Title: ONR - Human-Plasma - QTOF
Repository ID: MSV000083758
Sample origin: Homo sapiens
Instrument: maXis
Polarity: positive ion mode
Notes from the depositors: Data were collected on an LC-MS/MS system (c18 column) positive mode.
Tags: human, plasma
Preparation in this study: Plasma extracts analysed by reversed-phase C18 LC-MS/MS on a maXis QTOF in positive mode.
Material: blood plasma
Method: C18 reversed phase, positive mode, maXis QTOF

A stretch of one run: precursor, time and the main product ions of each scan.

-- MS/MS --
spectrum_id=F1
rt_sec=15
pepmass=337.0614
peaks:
{96.922, 3}
{103.985, 4}
{120.004, 5}
{132.003, 54}
{134.018, 4}
{138.053, 14}
{145.983, 2}
{146.019, 40}
{147.022, 2}
{160.034, 11}
{164.029, 4}
{174.013, 3}
{175.046, 23}
{176.029, 3}
{176.046, 2}
{177.061, 3}
{178.010, 23}
{182.043, 4}
{189.061, 7}
{190.010, 4}
{191.078, 4}
{203.040, 5}
{203.077, 32}
{204.024, 78}
{205.028, 5}
{217.057, 9}
{221.051, 10}
{221.088, 7}
{233.050, 21}
{235.066, 10}
{247.066, 7}
{261.045, 17}
{279.056, 68}
{280.059, 6}
{293.070, 3}
{337.062, 100}

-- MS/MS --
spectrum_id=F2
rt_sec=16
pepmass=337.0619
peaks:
{103.985, 3}
{104.992, 2}
{132.003, 59}
{134.018, 5}
{138.053, 15}
{146.018, 44}
{147.022, 3}
{160.033, 11}
{161.037, 3}
{162.048, 2}
{164.029, 4}
{174.015, 3}
{175.045, 29}
{178.009, 25}
{182.041, 6}
{189.061, 7}
{190.007, 5}
{191.078, 3}
{203.041, 4}
{203.077, 33}
{204.024, 65}
{205.028, 7}
{217.055, 10}
{221.050, 9}
{221.086, 6}
{233.051, 18}
{234.054, 2}
{235.067, 6}
{247.066, 8}
{261.046, 19}
{265.062, 3}
{279.057, 78}
{280.057, 6}
{293.070, 4}
{317.059, 3}
{337.061, 100}

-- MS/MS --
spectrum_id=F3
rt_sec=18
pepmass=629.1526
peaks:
{132.065, 3}
{160.060, 12}
{293.097, 6}
{315.078, 15}
{337.062, 100}
{338.066, 14}
{353.027, 2}

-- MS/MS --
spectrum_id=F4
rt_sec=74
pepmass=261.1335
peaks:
{84.045, 34}
{86.096, 12}
{198.111, 5}
{261.132, 100}

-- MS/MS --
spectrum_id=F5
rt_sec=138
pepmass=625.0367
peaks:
{393.972, 3}
{455.988, 3}
{475.993, 3}
{477.989, 5}
{540.007, 11}
{558.018, 3}
{622.029, 100}
{623.032, 17}

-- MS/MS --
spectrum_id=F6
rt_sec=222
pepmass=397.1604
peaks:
{115.961, 6}
{397.159, 100}

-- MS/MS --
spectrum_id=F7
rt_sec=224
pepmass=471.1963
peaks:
{156.072, 3}
{217.036, 2}
{259.118, 3}
{353.093, 2}
{435.220, 11}
{436.226, 3}
{471.197, 100}

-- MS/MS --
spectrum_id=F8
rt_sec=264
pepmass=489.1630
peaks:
{453.189, 14}
{489.163, 100}

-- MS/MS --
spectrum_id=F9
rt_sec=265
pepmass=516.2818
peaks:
{513.273, 5}
{516.283, 100}

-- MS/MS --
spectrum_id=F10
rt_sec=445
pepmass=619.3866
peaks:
{125.991, 3}
{145.102, 4}
{168.003, 4}
{251.177, 3}
{253.195, 15}
{255.211, 6}
{274.935, 5}
{281.230, 6}
{287.945, 6}
{289.942, 7}
{290.928, 4}
{291.942, 5}
{309.953, 4}
{311.948, 5}
{331.955, 13}
{333.946, 4}
{351.959, 13}
{353.958, 3}
{361.291, 4}
{373.961, 6}
{379.299, 7}
{391.975, 3}
{393.969, 26}
{413.977, 18}
{415.973, 15}
{416.957, 4}
{439.323, 19}
{440.322, 5}
{455.986, 22}
{457.984, 5}
{475.996, 26}
{477.989, 37}
{478.989, 5}
{540.005, 100}
{541.007, 10}
{558.018, 36}

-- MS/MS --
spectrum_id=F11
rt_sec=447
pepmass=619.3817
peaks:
{125.994, 5}
{206.970, 3}
{247.931, 4}
{248.972, 3}
{267.943, 3}
{269.937, 6}
{274.933, 3}
{287.955, 3}
{289.941, 8}
{290.927, 3}
{311.947, 4}
{331.955, 14}
{332.943, 3}
{333.948, 5}
{349.966, 4}
{351.962, 10}
{352.946, 5}
{353.954, 8}
{373.964, 5}
{391.979, 3}
{393.971, 23}
{395.959, 4}
{413.978, 18}
{414.969, 4}
{415.976, 11}
{416.965, 4}
{439.315, 4}
{455.987, 23}
{457.982, 9}
{475.993, 23}
{477.991, 38}
{478.986, 6}
{540.006, 100}
{541.006, 8}
{558.017, 40}
{559.020, 3}

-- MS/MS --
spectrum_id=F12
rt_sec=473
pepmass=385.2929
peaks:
{297.275, 3}
{324.326, 11}
{385.292, 100}

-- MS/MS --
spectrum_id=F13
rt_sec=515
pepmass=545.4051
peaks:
{80.947, 6}
{545.402, 100}

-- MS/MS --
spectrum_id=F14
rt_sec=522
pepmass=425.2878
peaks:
{80.948, 7}
{82.947, 5}
{317.135, 4}
{425.288, 100}

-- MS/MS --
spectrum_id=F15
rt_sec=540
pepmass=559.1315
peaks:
{357.064, 6}
{559.131, 100}

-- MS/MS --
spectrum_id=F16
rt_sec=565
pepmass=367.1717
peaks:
{184.887, 100}
{195.097, 36}

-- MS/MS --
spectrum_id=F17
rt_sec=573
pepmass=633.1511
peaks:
{73.047, 2}
{123.040, 1}
{147.065, 1}
{162.910, 1}
{197.077, 1}
{223.063, 5}
{224.065, 2}
{225.049, 2}
{268.998, 1}
{281.047, 1}
{282.050, 2}
{283.049, 2}
{285.010, 3}
{286.006, 2}
{287.010, 3}
{299.066, 4}
{300.062, 3}
{301.057, 2}
{329.154, 1}
{343.015, 2}
{355.069, 5}
{356.070, 3}
{357.071, 8}
{358.067, 2}
{359.058, 1}
{633.151, 100}

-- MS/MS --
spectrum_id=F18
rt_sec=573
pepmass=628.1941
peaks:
{73.047, 6}
{91.057, 7}
{147.067, 6}
{149.045, 7}
{223.065, 55}
{224.065, 10}
{225.043, 22}
{226.042, 5}
{266.997, 17}
{267.120, 4}
{267.999, 5}
{268.998, 5}
{281.052, 22}
{285.008, 27}
{286.008, 8}
{287.007, 6}
{297.082, 8}
{299.063, 45}
{300.066, 16}
{301.060, 6}
{341.022, 11}
{342.019, 5}
{343.013, 5}
{355.070, 100}
{356.071, 29}
{357.066, 17}
{358.071, 7}
{359.028, 21}
{360.020, 5}
{361.029, 5}
{371.102, 24}
{372.101, 9}
{373.097, 6}
{429.087, 14}
{445.122, 5}
{625.297, 3}

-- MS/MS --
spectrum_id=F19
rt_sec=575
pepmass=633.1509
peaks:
{167.057, 3}
{184.888, 3}
{197.077, 2}
{223.063, 5}
{225.057, 6}
{267.005, 2}
{269.133, 2}
{301.061, 3}
{329.162, 3}
{355.067, 4}
{356.070, 6}
{357.073, 7}
{360.034, 3}
{631.448, 2}
{631.484, 2}
{633.150, 100}

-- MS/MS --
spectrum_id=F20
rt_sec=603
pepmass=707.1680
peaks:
{80.949, 2}
{123.042, 1}
{149.047, 1}
{181.083, 1}
{184.891, 1}
{211.094, 1}
{223.063, 3}
{224.064, 2}
{281.049, 1}
{282.051, 1}
{283.055, 1}
{284.810, 2}
{285.010, 1}
{286.009, 3}
{299.061, 4}
{300.066, 1}
{301.054, 2}
{344.015, 1}
{355.068, 6}
{356.075, 4}
{357.064, 6}
{359.061, 1}
{360.024, 1}
{361.026, 3}
{372.108, 1}
{373.099, 3}
{374.098, 1}
{429.087, 1}
{430.093, 3}
{431.089, 1}
{707.170, 100}

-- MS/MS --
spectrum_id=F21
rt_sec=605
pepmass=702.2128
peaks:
{73.048, 6}
{91.059, 6}
{149.045, 11}
{167.058, 11}
{197.078, 5}
{207.038, 6}
{223.064, 48}
{224.069, 9}
{225.044, 12}
{226.044, 6}
{227.138, 6}
{266.998, 20}
{281.051, 22}
{282.050, 8}
{285.010, 28}
{286.012, 9}
{287.008, 6}
{297.083, 10}
{299.061, 33}
{300.064, 9}
{301.060, 8}
{341.017, 22}
{342.018, 13}
{355.070, 100}
{356.074, 39}
{357.070, 23}
{358.068, 6}
{359.030, 43}
{360.031, 14}
{361.030, 14}
{371.101, 24}
{372.102, 11}
{373.087, 10}
{429.086, 26}
{430.091, 7}
{445.120, 8}

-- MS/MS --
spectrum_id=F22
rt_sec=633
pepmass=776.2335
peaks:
{73.047, 5}
{91.058, 5}
{121.063, 4}
{149.045, 8}
{167.054, 7}
{223.065, 32}
{224.062, 8}
{225.042, 12}
{239.094, 4}
{266.998, 12}
{281.051, 17}
{282.052, 6}
{285.010, 25}
{287.009, 5}
{297.082, 11}
{299.062, 46}
{300.064, 12}
{301.058, 6}
{341.016, 18}
{342.020, 6}
{355.071, 100}
{356.072, 34}
{357.067, 25}
{358.065, 7}
{359.030, 43}
{360.029, 10}
{361.026, 8}
{371.100, 43}
{372.104, 13}
{373.091, 7}
{415.043, 5}
{429.088, 22}
{430.094, 10}
{431.089, 5}
{445.122, 10}
{446.122, 8}

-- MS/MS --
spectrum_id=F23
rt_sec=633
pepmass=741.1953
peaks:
{73.047, 10}
{74.049, 8}
{123.043, 10}
{147.067, 10}
{149.044, 30}
{167.055, 27}
{207.034, 12}
{221.085, 21}
{225.041, 17}
{227.045, 7}
{239.096, 25}
{240.097, 8}
{281.052, 44}
{282.050, 15}
{283.048, 8}
{285.010, 7}
{299.061, 100}
{300.063, 26}
{301.058, 15}
{341.017, 27}
{342.016, 11}
{343.012, 7}
{344.975, 18}
{346.977, 6}
{355.073, 16}
{356.072, 6}
{359.027, 66}
{360.029, 13}
{361.027, 11}
{415.038, 27}
{416.032, 11}
{417.029, 9}
{429.086, 14}
{430.094, 6}
{503.104, 7}
{625.361, 6}

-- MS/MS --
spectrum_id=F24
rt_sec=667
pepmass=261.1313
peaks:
{74.938, 5}
{210.882, 11}
{228.890, 6}
{259.115, 5}
{261.130, 100}

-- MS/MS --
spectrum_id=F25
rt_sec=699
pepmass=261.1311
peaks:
{133.065, 5}
{147.082, 6}
{261.131, 100}

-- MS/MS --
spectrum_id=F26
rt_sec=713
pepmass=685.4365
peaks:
{685.436, 100}

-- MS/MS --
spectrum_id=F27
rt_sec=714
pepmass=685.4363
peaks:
{685.436, 100}

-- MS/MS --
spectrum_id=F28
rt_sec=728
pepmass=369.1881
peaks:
{123.042, 100}
{165.049, 26}
{179.069, 33}
{179.104, 36}
{195.101, 28}
{197.079, 41}
{209.076, 59}
{211.101, 46}
{221.115, 31}
{223.094, 46}
{224.101, 25}
{237.108, 79}
{238.113, 34}
{255.119, 32}
{295.152, 49}
{309.127, 44}
{309.171, 26}
{367.135, 39}

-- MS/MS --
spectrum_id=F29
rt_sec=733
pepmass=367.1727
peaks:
{121.063, 37}
{123.041, 48}
{163.074, 56}
{177.086, 52}
{179.067, 88}
{181.084, 69}
{183.065, 41}
{207.098, 30}
{209.075, 100}
{223.096, 85}
{237.106, 63}
{249.109, 45}
{261.144, 30}
{293.138, 33}
{307.149, 35}
{309.166, 34}
{309.201, 42}
{365.159, 43}
{365.193, 64}

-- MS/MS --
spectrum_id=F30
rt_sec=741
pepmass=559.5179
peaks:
{123.041, 7}
{125.021, 3}
{137.059, 4}
{181.084, 8}
{195.099, 4}
{209.078, 6}
{223.094, 5}
{225.073, 3}
{235.122, 3}
{239.087, 3}
{253.138, 3}
{267.119, 3}
{277.139, 3}
{279.123, 3}
{293.176, 2}
{295.147, 4}
{341.157, 3}
{421.219, 3}
{499.377, 2}
{505.304, 2}
{557.295, 3}
{557.409, 3}
{557.492, 5}
{559.516, 100}

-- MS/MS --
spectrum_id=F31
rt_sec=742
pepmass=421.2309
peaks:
{123.043, 17}
{137.053, 6}
{146.982, 27}
{149.057, 5}
{163.071, 10}
{181.083, 12}
{193.084, 11}
{197.080, 10}
{209.081, 11}
{219.101, 5}
{221.056, 13}
{221.115, 8}
{235.095, 6}
{237.111, 7}
{277.140, 8}
{287.082, 6}
{291.126, 7}
{293.135, 14}
{307.146, 7}
{321.147, 29}
{363.218, 6}
{365.152, 6}
{419.205, 9}
{419.272, 18}
{421.232, 100}

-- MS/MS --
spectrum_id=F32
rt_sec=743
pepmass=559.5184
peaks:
{90.979, 3}
{123.043, 7}
{159.037, 3}
{181.084, 9}
{195.099, 4}
{197.076, 5}
{197.112, 2}
{205.086, 4}
{209.083, 3}
{221.113, 4}
{223.093, 4}
{237.107, 8}
{239.091, 3}
{253.107, 5}
{255.124, 3}
{269.131, 3}
{271.114, 4}
{283.119, 4}
{293.143, 3}
{293.173, 4}
{311.153, 3}
{313.165, 3}
{369.187, 4}
{503.259, 3}
{557.323, 3}
{557.388, 4}
{557.431, 5}
{559.519, 100}

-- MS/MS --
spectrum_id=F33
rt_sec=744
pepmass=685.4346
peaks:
{123.042, 9}
{125.016, 3}
{137.058, 5}
{153.052, 5}
{158.962, 5}
{179.066, 5}
{179.104, 3}
{181.082, 4}
{183.060, 3}
{195.100, 9}
{197.079, 5}
{209.080, 5}
{223.099, 5}
{235.130, 4}
{253.105, 5}
{255.120, 6}
{267.119, 5}
{293.140, 6}
{295.114, 4}
{307.157, 5}
{323.147, 5}
{325.160, 3}
{329.161, 4}
{339.141, 5}
{341.155, 3}
{365.155, 4}
{383.161, 3}
{385.154, 4}
{682.351, 3}
{683.359, 4}
{683.427, 12}
{683.518, 3}
{683.564, 4}
{683.630, 4}
{685.435, 100}

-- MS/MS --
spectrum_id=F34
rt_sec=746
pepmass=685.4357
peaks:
{123.041, 9}
{163.002, 4}
{175.033, 4}
{181.087, 5}
{183.063, 9}
{193.085, 9}
{197.077, 9}
{209.078, 5}
{223.090, 5}
{237.108, 10}
{237.145, 4}
{255.119, 7}
{285.134, 5}
{323.149, 4}
{325.163, 5}
{329.165, 8}
{341.156, 5}
{345.168, 4}
{379.181, 5}
{395.204, 5}
{683.359, 6}
{683.447, 6}
{683.628, 12}
{685.435, 100}
